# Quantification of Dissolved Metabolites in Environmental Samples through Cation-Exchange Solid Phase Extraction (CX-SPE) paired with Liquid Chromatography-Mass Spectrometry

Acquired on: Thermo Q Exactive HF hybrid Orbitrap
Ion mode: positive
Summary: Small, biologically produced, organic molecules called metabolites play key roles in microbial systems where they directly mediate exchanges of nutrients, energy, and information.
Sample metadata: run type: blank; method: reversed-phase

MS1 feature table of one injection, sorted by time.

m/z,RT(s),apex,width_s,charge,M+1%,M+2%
169.122,45,7.9e4,4,-,-,-
195.979,45,7.8e4,2,-,-,-
242.967,45,1.5e5,5,-,-,-
273.127,45,1.3e5,5,-,-,-
163.018,45,2.5e5,5,-,-,-
131.005,45,2.4e5,7,-,-,-
200.013,45,1.7e5,7,-,-,-
103.095,45,1.3e5,7,-,-,-
215.967,45,1.2e5,4,-,-,-
133.968,45,1.0e5,6,-,-,-
225.996,46,3.4e5,9,-,-,-
165.988,46,2.6e5,4,-,-,-
193.977,46,2.4e5,7,-,-,-
161.998,46,2.4e5,5,-,-,-
131.930,46,2.1e5,6,-,-,-
201.034,46,1.9e5,5,-,-,-
112.076,46,1.8e5,18,-,-,-
142.034,46,1.8e5,3,-,-,-
175.018,46,1.6e5,6,-,-,-
149.003,46,1.5e5,6,-,-,-
345.086,46,1.4e5,8,-,-,-
162.984,46,1.4e5,2,-,-,-
200.027,46,1.3e5,5,-,-,-
153.091,46,1.2e5,4,-,-,-
184.043,46,1.1e5,7,-,-,-
218.024,46,1.1e5,2,-,-,-
193.980,46,1.1e5,2,-,-,-
374.907,46,9.3e4,4,-,-,-
284.021,46,8.6e4,3,-,-,-
166.029,46,3.9e5,5,-,-,-
105.963,46,3.3e5,7,-,-,-
268.986,46,3.0e5,3,-,-,-
296.981,46,2.8e5,2,-,-,-
330.941,46,2.7e5,3,-,-,-
127.045,46,2.7e5,5,-,-,-
123.955,46,2.2e5,5,-,-,-
185.024,46,2.2e5,8,-,-,-
265.983,46,2.1e5,7,-,-,-
170.027,46,2.0e5,85,-,-,-
257.934,46,1.9e5,5,-,-,-
